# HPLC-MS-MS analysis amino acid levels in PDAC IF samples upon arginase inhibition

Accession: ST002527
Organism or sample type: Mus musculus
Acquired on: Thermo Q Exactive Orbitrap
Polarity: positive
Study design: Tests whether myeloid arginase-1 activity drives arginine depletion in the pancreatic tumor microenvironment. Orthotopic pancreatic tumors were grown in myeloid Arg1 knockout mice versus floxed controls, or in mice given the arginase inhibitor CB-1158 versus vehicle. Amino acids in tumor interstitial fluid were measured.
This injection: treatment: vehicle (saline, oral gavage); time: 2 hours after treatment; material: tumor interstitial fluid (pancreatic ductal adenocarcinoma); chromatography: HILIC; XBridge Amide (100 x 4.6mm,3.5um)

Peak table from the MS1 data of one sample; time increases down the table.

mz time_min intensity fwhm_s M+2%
81.042 2.57 4.0e4 48 -
84.057 2.88 7.7e4 9 -
181.037 2.88 2.9e4 34 -
83.063 2.93 7.9e4 23 -
81.047 2.93 3.3e4 32 -
84.057 3.06 6.8e4 8 -
234.185 3.08 1.6e5 14 -
491.291 3.08 3.2e4 9 -
492.323 3.16 1.6e5 9 11
81.047 3.16 2.9e4 18 -
433.780 3.19 2.9e4 8 -
483.646 3.21 4.3e4 9 -
448.389 3.29 5.6e4 12 -
333.206 3.29 5.1e4 10 -
361.273 3.29 4.3e4 9 -
458.313 3.29 4.1e4 12 -
443.304 3.29 3.9e4 7 -
389.253 3.29 2.9e4 7 -
367.335 3.31 5.7e5 16 -
480.156 3.31 1.5e5 10 28
421.284 3.31 1.5e5 10 -
463.331 3.31 1.5e5 7 -
488.324 3.31 1.4e5 11 -
462.146 3.31 1.4e5 21 -
295.226 3.31 1.2e5 14 -
444.298 3.31 1.1e5 13 -
319.226 3.31 1.1e5 10 -
371.101 3.31 8.6e4 18 -
463.129 3.31 8.2e4 10 -
317.211 3.31 7.7e4 12 -
445.367 3.31 7.4e4 12 -
335.221 3.31 7.0e4 10 -
464.312 3.31 5.7e4 7 -
279.195 3.31 5.7e4 12 -
301.216 3.31 5.6e4 16 -
351.216 3.31 5.3e4 10 -
486.451 3.31 5.2e4 9 -
391.283 3.31 5.1e4 7 -
293.211 3.31 5.0e4 12 -
490.344 3.31 4.9e4 12 -
303.232 3.31 4.6e4 14 -
161.132 3.31 4.0e4 10 -
349.200 3.31 3.9e4 6 -
261.185 3.31 3.9e4 9 -
445.635 3.31 3.9e4 10 -
383.366 3.31 3.6e4 6 -
463.377 3.31 3.6e4 11 -
471.104 3.31 3.2e4 7 -
135.117 3.31 3.1e4 10 -
495.403 3.31 3.1e4 6 -
354.100 3.31 3.0e4 7 -
445.119 3.31 2.9e4 9 -
311.221 3.31 2.9e4 10 -
416.267 3.34 2.5e5 15 -
457.283 3.34 8.6e4 11 -
172.115 3.34 8.6e4 11 -
366.373 3.34 6.7e4 7 -
337.273 3.34 5.2e4 10 -
372.241 3.34 4.3e4 10 -
223.063 3.34 3.6e4 7 -
208.169 3.36 5.1e4 7 -
488.432 3.36 4.8e4 9 -
429.288 3.36 3.8e4 9 -
149.132 3.36 3.1e4 9 -
226.180 3.38 4.6e5 10 -
209.153 3.38 1.7e5 10 -
383.330 3.38 1.6e5 18 -
389.095 3.38 1.0e5 8 -
198.185 3.38 8.1e4 8 -
173.132 3.38 7.8e4 8 -
386.326 3.38 7.4e4 8 -
444.379 3.38 7.4e4 8 -
460.362 3.38 5.5e4 7 -
360.180 3.38 5.3e4 7 -
423.335 3.38 3.9e4 7 -
480.250 3.38 3.9e4 7 -
244.190 3.40 6.5e5 10 -
460.293 3.40 3.6e5 13 -
407.137 3.40 2.6e5 12 -
399.192 3.40 2.0e5 12 -
424.282 3.40 2.0e5 8 -
447.385 3.40 1.9e5 25 -
267.268 3.40 1.8e5 12 -
411.345 3.40 1.7e5 6 -
467.312 3.40 1.7e5 8 -
448.362 3.40 1.4e5 18 -
481.222 3.40 1.3e5 6 -
435.156 3.40 9.0e4 8 -
460.232 3.40 8.5e4 7 -
373.120 3.40 7.8e4 6 -
403.110 3.40 7.8e4 7 -
163.148 3.40 7.7e4 7 -
191.143 3.40 7.1e4 7 -
209.177 3.40 6.8e4 7 -
417.270 3.40 6.5e4 10 -
472.398 3.40 5.5e4 6 -
440.408 3.40 5.5e4 10 -
355.367 3.40 5.4e4 6 -
330.209 3.40 5.2e4 6 -
122.081 3.43 8.0e5 19 -
